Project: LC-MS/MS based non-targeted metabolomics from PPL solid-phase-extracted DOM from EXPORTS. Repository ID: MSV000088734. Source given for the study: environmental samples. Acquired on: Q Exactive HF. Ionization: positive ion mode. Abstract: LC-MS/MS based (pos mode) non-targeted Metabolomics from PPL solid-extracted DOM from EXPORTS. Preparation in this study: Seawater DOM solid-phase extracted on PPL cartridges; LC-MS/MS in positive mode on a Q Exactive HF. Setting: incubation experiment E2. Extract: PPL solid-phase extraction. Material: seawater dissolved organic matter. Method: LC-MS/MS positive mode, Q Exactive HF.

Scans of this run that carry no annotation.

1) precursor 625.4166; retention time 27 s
{74.097, 999}
{183.163, 225}
{185.160, 265}
{303.308, 99}
{345.736, 48}
{450.673, 62}

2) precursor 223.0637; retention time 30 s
{86.993, 150}
{110.009, 136}
{128.019, 579}
{129.020, 442}
{146.030, 128}
{199.927, 999}
{200.076, 137}
{200.923, 277}
{217.937, 630}
{218.933, 143}

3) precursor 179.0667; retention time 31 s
{115.024, 133}
{133.035, 850}
{138.040, 38}
{151.045, 426}
{156.051, 999}
{174.025, 45}
{174.061, 395}
{179.065, 170}

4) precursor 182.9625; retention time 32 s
{98.978, 101}
{116.989, 220}
{126.973, 47}
{134.999, 569}
{144.983, 155}
{153.010, 307}
{160.064, 40}
{162.994, 999}
{172.978, 111}

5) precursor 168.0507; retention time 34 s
{84.960, 41}
{128.019, 76}
{140.056, 109}
{158.066, 999}
{162.994, 84}
{168.051, 31}

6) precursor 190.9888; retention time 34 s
{82.014, 114}
{86.993, 150}
{100.025, 227}
{105.004, 131}
{110.009, 163}
{128.019, 999}
{129.020, 175}
{146.030, 257}
{185.986, 216}
{190.989, 290}

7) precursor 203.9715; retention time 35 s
{82.014, 108}
{83.015, 305}
{100.025, 242}
{101.026, 820}
{118.035, 98}
{119.036, 380}
{180.982, 540}
{193.988, 119}
{197.992, 159}
{198.993, 999}

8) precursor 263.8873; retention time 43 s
{64.016, 999}
{80.948, 171}
{82.945, 124}
{84.960, 78}
{164.920, 79}
{184.196, 59}
{258.931, 86}

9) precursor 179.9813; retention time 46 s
{82.014, 367}
{100.025, 999}
{118.035, 418}
{123.041, 41}
{174.976, 49}
{179.981, 306}

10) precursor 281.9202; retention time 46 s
{64.016, 999}
{195.867, 47}
{201.930, 119}

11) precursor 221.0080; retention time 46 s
{73.047, 207}
{82.014, 193}
{91.058, 255}
{100.025, 461}
{118.035, 192}
{179.981, 581}
{197.992, 999}
{202.997, 78}
{218.780, 111}
{221.008, 94}

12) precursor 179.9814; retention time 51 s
{82.014, 336}
{100.025, 999}
{118.035, 458}
{123.041, 56}
{134.097, 33}
{162.091, 68}
{174.975, 35}
{179.981, 310}

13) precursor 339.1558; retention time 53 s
{74.097, 103}
{80.948, 77}
{164.921, 60}
{293.114, 89}
{293.155, 57}
{303.099, 76}
{303.134, 62}
{321.108, 170}
{321.148, 159}
{339.158, 999}

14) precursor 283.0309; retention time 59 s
{110.060, 56}
{219.077, 124}
{219.113, 81}
{237.086, 104}
{247.109, 88}
{265.082, 226}
{265.119, 176}
{265.151, 58}
{266.999, 139}
{268.978, 999}

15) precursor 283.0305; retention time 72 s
{105.071, 71}
{163.075, 52}
{219.113, 50}
{237.087, 74}
{237.125, 56}
{247.107, 65}
{265.085, 94}
{265.118, 171}
{267.000, 169}
{268.978, 999}

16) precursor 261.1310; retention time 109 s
{131.086, 34}
{143.086, 38}
{159.080, 38}
{173.096, 51}
{187.075, 52}
{187.112, 33}
{215.070, 55}
{215.106, 41}
{243.110, 31}
{261.129, 999}

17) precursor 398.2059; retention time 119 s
{74.097, 653}
{190.048, 66}
{208.058, 232}
{267.155, 241}
{285.122, 145}
{285.166, 372}
{303.132, 999}
{326.146, 87}
{334.094, 90}
{362.087, 54}

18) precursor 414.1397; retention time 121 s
{57.071, 57}
{74.097, 999}
{107.049, 53}
{187.076, 57}
{218.225, 139}
{218.250, 104}
{304.085, 70}
{396.090, 68}
{414.139, 76}

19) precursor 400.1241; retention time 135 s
{57.071, 119}
{74.097, 999}
{80.975, 57}
{89.893, 58}
{149.059, 59}
{217.087, 65}
{230.081, 60}
{263.733, 69}
{319.081, 79}
{365.121, 69}

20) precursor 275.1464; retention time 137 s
{157.102, 54}
{187.076, 44}
{201.093, 47}
{214.145, 51}
{221.274, 45}
{229.087, 46}
{239.119, 39}
{257.091, 45}
{257.128, 42}
{275.146, 999}

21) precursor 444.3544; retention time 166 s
{57.071, 106}
{74.097, 999}
{182.154, 38}
{210.149, 174}
{218.848, 67}
{218.874, 47}
{227.176, 52}
{337.213, 49}
{354.239, 49}
{371.265, 48}

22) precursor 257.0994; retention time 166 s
{93.071, 80}
{105.070, 81}
{155.086, 132}
{159.080, 77}
{169.101, 121}
{183.081, 87}
{183.116, 87}
{197.097, 116}
{211.112, 165}
{257.100, 999}

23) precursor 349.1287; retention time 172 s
{157.101, 635}
{159.080, 668}
{215.107, 895}
{229.086, 655}
{239.106, 656}
{243.102, 653}
{257.118, 644}
{285.113, 999}
{303.125, 942}
{331.124, 906}

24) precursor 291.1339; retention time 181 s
{145.101, 204}
{157.101, 192}
{173.096, 204}
{199.112, 228}
{218.172, 240}
{245.130, 267}
{246.113, 209}
{273.122, 259}
{274.108, 228}
{291.133, 999}

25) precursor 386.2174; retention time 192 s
{57.071, 126}
{74.097, 999}
{201.091, 39}
{217.087, 36}
{305.102, 55}
{322.129, 38}
{324.022, 80}
{351.107, 39}
{368.134, 41}
{369.044, 137}

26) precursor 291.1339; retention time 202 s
{124.076, 999}
{147.081, 128}
{157.101, 192}
{168.065, 140}
{171.117, 164}
{203.106, 130}
{227.107, 133}
{245.129, 941}
{273.117, 142}
{291.132, 776}

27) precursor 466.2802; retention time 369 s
{57.071, 83}
{74.097, 999}
{107.086, 47}
{135.081, 33}
{139.112, 35}
{193.123, 160}
{218.744, 46}
{273.184, 102}
{466.281, 70}

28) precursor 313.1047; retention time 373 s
{125.096, 629}
{161.096, 573}
{195.117, 538}
{197.097, 642}
{197.133, 597}
{211.112, 562}
{239.107, 589}
{253.122, 545}
{267.138, 845}
{313.106, 999}

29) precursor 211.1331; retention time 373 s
{71.050, 178}
{107.086, 123}
{111.044, 226}
{123.081, 999}
{125.097, 146}
{147.117, 132}
{151.112, 490}
{153.091, 817}
{165.128, 131}
{211.131, 697}

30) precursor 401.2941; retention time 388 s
{74.097, 999}
{145.102, 45}
{157.101, 50}
{183.163, 105}
{187.111, 51}
{219.276, 97}
{253.123, 49}
{281.154, 48}
{295.135, 47}
{303.322, 46}

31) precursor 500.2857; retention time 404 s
{57.071, 115}
{74.097, 999}
{217.179, 147}
{303.341, 38}

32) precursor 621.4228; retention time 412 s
{53.063, 34}
{57.071, 37}
{61.960, 30}
{74.097, 999}
{147.186, 74}
{183.162, 388}
{185.160, 119}
{328.993, 40}

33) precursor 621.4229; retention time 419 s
{57.071, 55}
{74.097, 999}
{147.185, 50}
{148.985, 38}
{149.149, 38}
{183.162, 378}
{185.159, 115}
{196.156, 36}
{241.275, 36}
{526.440, 37}

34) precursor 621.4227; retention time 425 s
{74.097, 999}
{106.060, 38}
{147.186, 89}
{183.162, 358}
{185.161, 52}
{219.988, 105}
{221.101, 41}
{225.741, 35}
{256.715, 38}
{349.255, 33}

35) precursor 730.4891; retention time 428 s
{55.904, 38}
{74.097, 999}
{147.186, 91}
{161.847, 44}
{183.163, 759}
{185.159, 124}
{292.229, 64}
{303.313, 53}
{311.191, 39}
{325.017, 41}

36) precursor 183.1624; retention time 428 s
{56.943, 36}
{57.071, 88}
{72.938, 44}
{74.097, 999}
{81.070, 33}
{98.985, 50}
{113.964, 168}
{131.975, 59}
{155.086, 46}
{159.946, 58}

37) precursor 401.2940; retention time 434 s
{74.097, 999}
{75.100, 36}
{147.185, 48}
{171.116, 38}
{183.162, 114}
{195.118, 31}
{197.132, 33}
{253.160, 33}
{303.314, 46}
{309.150, 39}

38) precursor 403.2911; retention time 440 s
{57.071, 49}
{74.097, 999}
{105.070, 44}
{107.086, 49}
{119.086, 37}
{123.081, 43}
{131.087, 36}
{183.163, 74}
{217.745, 151}
{303.333, 56}

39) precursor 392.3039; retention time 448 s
{57.071, 50}
{74.097, 999}
{122.073, 50}
{170.154, 197}
{198.149, 439}
{204.115, 212}
{217.762, 153}
{232.110, 388}
{303.315, 55}
{319.214, 185}

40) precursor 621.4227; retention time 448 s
{74.097, 999}
{75.101, 33}
{147.186, 95}
{183.162, 457}
{185.160, 118}

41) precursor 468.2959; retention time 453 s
{57.071, 123}
{74.097, 999}
{218.992, 105}

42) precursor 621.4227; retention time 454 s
{74.097, 999}
{147.186, 92}
{164.945, 43}
{183.162, 498}
{185.160, 108}
{222.843, 43}

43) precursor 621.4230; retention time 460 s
{74.097, 999}
{75.100, 41}
{147.185, 69}
{183.162, 446}
{185.159, 96}
{217.120, 163}
{217.145, 69}
{303.321, 74}
{380.852, 37}
{427.060, 33}

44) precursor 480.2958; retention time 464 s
{57.071, 114}
{74.097, 999}
{303.328, 62}

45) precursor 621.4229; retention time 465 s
{74.097, 999}
{147.186, 81}
{183.162, 488}
{185.160, 111}
{520.092, 30}

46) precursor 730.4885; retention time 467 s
{51.007, 33}
{74.097, 999}
{147.186, 123}
{183.162, 878}
{185.159, 149}
{217.998, 144}
{292.227, 56}

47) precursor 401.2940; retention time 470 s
{57.070, 31}
{74.097, 999}
{183.162, 116}
{217.068, 152}
{303.336, 59}

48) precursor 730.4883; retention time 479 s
{74.097, 999}
{120.113, 43}
{147.186, 147}
{183.162, 857}
{185.160, 139}
{217.976, 140}
{223.945, 36}
{292.228, 55}

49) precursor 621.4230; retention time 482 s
{57.071, 30}
{74.097, 999}
{147.186, 91}
{183.162, 482}
{185.160, 111}
{217.993, 75}
{218.019, 47}
{303.336, 34}

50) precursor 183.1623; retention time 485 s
{56.943, 33}
{57.071, 110}
{72.938, 55}
{74.097, 999}
{85.065, 39}
{113.964, 224}
{131.975, 105}
{155.975, 40}
{159.945, 67}
{159.969, 42}

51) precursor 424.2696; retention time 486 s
{57.070, 100}
{74.097, 999}
{265.122, 49}
{291.267, 44}

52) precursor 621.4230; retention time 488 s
{74.097, 999}
{147.186, 78}
{152.869, 31}
{183.162, 415}
{185.160, 101}
{218.276, 139}
{303.326, 45}

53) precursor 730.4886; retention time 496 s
{74.097, 999}
{147.186, 101}
{183.162, 698}
{185.159, 155}
{223.890, 44}
{260.876, 33}
{292.230, 43}
{294.224, 41}
{323.090, 33}
{416.477, 37}

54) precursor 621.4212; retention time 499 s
{69.045, 39}
{74.097, 999}
{147.186, 92}
{183.162, 480}
{185.160, 74}
{621.418, 772}

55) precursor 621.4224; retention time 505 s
{74.097, 999}
{147.186, 81}
{183.162, 469}
{185.159, 115}
{621.419, 246}

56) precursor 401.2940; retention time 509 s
{57.070, 31}
{74.097, 999}
{107.086, 32}
{147.186, 45}
{183.162, 149}

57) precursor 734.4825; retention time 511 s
{74.097, 999}
{147.185, 99}
{183.162, 312}
{185.159, 274}

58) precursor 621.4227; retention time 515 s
{57.070, 43}
{74.097, 999}
{147.186, 94}
{183.162, 487}
{185.159, 105}
{222.839, 38}
{621.416, 60}

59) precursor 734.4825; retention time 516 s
{52.967, 46}
{74.097, 999}
{147.186, 100}
{183.162, 461}
{185.160, 403}
{570.161, 61}
{683.273, 55}

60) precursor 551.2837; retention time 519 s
{74.097, 381}
{148.049, 58}
{217.208, 373}
{253.826, 49}
{303.319, 71}
{379.169, 64}
{551.283, 999}

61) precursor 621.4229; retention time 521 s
{74.097, 999}
{147.186, 107}
{183.162, 458}
{185.158, 110}

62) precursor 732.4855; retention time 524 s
{74.097, 999}
{147.186, 120}
{151.040, 46}
{183.162, 755}
{185.159, 413}
{200.216, 44}
{403.288, 57}
{442.749, 47}
{456.487, 42}
{523.230, 46}

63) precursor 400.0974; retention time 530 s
{57.071, 152}
{74.097, 999}
{78.874, 68}
{262.966, 63}
{264.138, 53}
{303.331, 142}

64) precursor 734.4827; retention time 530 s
{74.097, 999}
{81.966, 60}
{147.185, 97}
{183.162, 535}
{185.160, 409}
{218.073, 260}

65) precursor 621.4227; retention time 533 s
{74.097, 999}
{147.186, 88}
{183.163, 603}
{185.160, 127}
{233.940, 32}

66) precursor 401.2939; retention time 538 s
{74.097, 999}
{183.163, 109}
{216.861, 141}
{303.330, 41}

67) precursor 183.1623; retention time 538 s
{57.071, 103}
{69.070, 36}
{72.938, 65}
{74.097, 999}
{95.086, 38}
{113.964, 259}
{131.974, 127}
{137.002, 36}
{159.945, 46}
{159.969, 58}

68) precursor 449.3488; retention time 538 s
{57.071, 113}
{74.097, 999}
{292.201, 34}
{302.185, 72}
{376.259, 942}
{449.346, 40}

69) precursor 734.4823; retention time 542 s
{74.097, 999}
{147.185, 94}
{183.163, 270}
{185.159, 331}
{243.786, 44}
{284.026, 66}
{534.931, 48}

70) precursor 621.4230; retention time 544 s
{74.097, 999}
{147.186, 103}
{183.163, 550}
{185.159, 115}
{223.270, 34}

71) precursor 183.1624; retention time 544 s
{57.071, 39}
{74.097, 407}
{105.034, 999}
{113.964, 85}
{131.974, 40}

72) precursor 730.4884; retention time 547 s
{74.097, 999}
{107.972, 45}
{135.162, 41}
{147.186, 167}
{183.162, 957}
{185.159, 159}
{292.232, 50}
{294.226, 44}
{303.327, 41}
{403.290, 41}

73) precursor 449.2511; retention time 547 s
{74.097, 269}
{214.961, 63}
{220.010, 151}
{220.032, 68}
{399.729, 62}
{449.251, 999}

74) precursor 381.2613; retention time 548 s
{57.071, 132}
{74.097, 999}
{75.100, 178}
{98.005, 51}
{98.012, 61}
{171.063, 175}
{219.846, 102}
{219.868, 140}
{360.743, 57}
{381.259, 291}

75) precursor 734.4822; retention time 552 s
{57.071, 57}
{57.903, 54}
{60.917, 61}
{74.097, 999}
{147.185, 114}
{159.080, 55}
{183.163, 535}
{185.160, 428}

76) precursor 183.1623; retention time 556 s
{57.071, 109}
{71.086, 47}
{72.938, 55}
{74.097, 999}
{81.070, 49}
{95.086, 50}
{105.034, 165}
{113.964, 202}
{118.968, 41}
{131.974, 111}

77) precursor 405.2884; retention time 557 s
{57.071, 69}
{74.097, 999}
{80.948, 80}
{140.038, 427}
{185.160, 120}
{219.749, 146}

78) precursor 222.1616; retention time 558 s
{69.070, 74}
{160.152, 33}
{179.108, 42}
{207.138, 999}
{219.745, 101}
{222.162, 732}

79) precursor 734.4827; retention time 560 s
{66.048, 62}
{74.097, 999}
{78.984, 60}
{94.090, 63}
{147.186, 125}
{183.163, 425}
{185.160, 498}
{402.765, 53}
{404.070, 51}

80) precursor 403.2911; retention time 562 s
{57.071, 61}
{74.097, 999}
{95.086, 33}
{183.162, 66}
{185.160, 41}
{224.947, 31}
{283.264, 172}
{284.267, 521}
{375.167, 32}

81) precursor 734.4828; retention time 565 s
{74.097, 999}
{147.185, 171}
{183.162, 419}
{185.159, 417}
{219.118, 52}

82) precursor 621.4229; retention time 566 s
{74.097, 999}
{147.185, 107}
{183.162, 529}
{185.159, 127}
{219.225, 65}

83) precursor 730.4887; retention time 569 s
{74.097, 999}
{147.186, 79}
{183.162, 933}
{185.159, 178}
{218.937, 124}
{292.227, 41}
{403.292, 32}

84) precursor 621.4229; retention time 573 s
{57.071, 42}
{74.097, 999}
{147.186, 95}
{183.162, 610}
{185.160, 147}
{223.922, 41}
{484.449, 34}

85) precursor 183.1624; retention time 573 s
{57.071, 155}
{72.938, 75}
{74.097, 999}
{105.034, 143}
{113.964, 223}
{118.968, 71}
{118.992, 62}
{131.975, 76}
{137.002, 68}
{155.975, 75}

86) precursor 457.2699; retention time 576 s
{57.071, 127}
{68.936, 37}
{74.097, 999}
{101.905, 35}
{163.060, 34}
{181.065, 366}
{198.791, 35}
{224.211, 53}
{343.859, 31}

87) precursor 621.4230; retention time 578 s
{74.097, 999}
{147.186, 109}
{183.162, 606}
{185.160, 123}
{219.204, 64}
{621.423, 97}

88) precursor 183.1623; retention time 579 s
{57.071, 112}
{72.938, 58}
{74.097, 999}
{95.086, 42}
{105.034, 73}
{113.964, 129}
{118.968, 105}
{118.992, 56}
{131.974, 79}
{137.002, 72}

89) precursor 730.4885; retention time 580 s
{74.097, 999}
{147.186, 103}
{183.162, 933}
{185.159, 169}
{292.228, 64}

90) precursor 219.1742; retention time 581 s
{107.086, 76}
{121.102, 61}
{131.085, 64}
{135.117, 75}
{145.101, 86}
{159.117, 108}
{163.112, 109}
{201.128, 82}
{203.143, 124}
{219.173, 999}

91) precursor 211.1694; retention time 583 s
{55.055, 364}
{57.071, 372}
{69.070, 596}
{71.086, 415}
{81.071, 355}
{95.086, 999}
{109.102, 694}
{123.081, 935}
{153.091, 405}
{211.167, 547}

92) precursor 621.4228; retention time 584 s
{74.097, 999}
{120.056, 33}
{147.185, 90}
{183.162, 413}
{185.159, 102}
{217.194, 200}
{303.337, 47}
{621.416, 63}

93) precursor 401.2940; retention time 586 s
{57.071, 35}
{58.986, 32}
{69.070, 31}
{72.001, 31}
{74.097, 999}
{183.162, 96}
{303.320, 41}
{303.356, 31}
{343.130, 138}

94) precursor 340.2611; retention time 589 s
{57.071, 113}
{74.097, 999}
{98.985, 430}
{155.047, 37}
{218.216, 101}
{218.241, 55}
{303.331, 50}

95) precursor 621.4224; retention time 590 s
{74.097, 999}
{147.186, 81}
{183.162, 441}
{185.160, 83}
{218.130, 109}
{303.328, 44}
{621.416, 232}

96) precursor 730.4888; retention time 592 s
{74.097, 999}
{147.186, 142}
{183.162, 850}
{185.159, 143}
{224.206, 30}
{292.228, 34}
{605.420, 30}
{650.454, 44}

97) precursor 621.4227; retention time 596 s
{74.097, 999}
{147.185, 112}
{183.162, 440}
{185.159, 108}
{258.049, 35}
{402.868, 34}

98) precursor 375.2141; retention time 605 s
{74.097, 80}
{80.949, 111}
{108.073, 50}
{133.065, 78}
{191.820, 43}
{303.328, 62}
{317.206, 53}
{375.214, 999}

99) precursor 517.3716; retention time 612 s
{72.994, 26}
{74.097, 85}
{86.059, 32}
{204.254, 32}
{217.990, 119}
{218.015, 71}
{459.330, 157}
{489.570, 36}
{517.378, 999}

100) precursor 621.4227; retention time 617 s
{74.097, 999}
{147.186, 108}
{183.162, 562}
{185.159, 136}
{303.316, 40}
{621.414, 39}
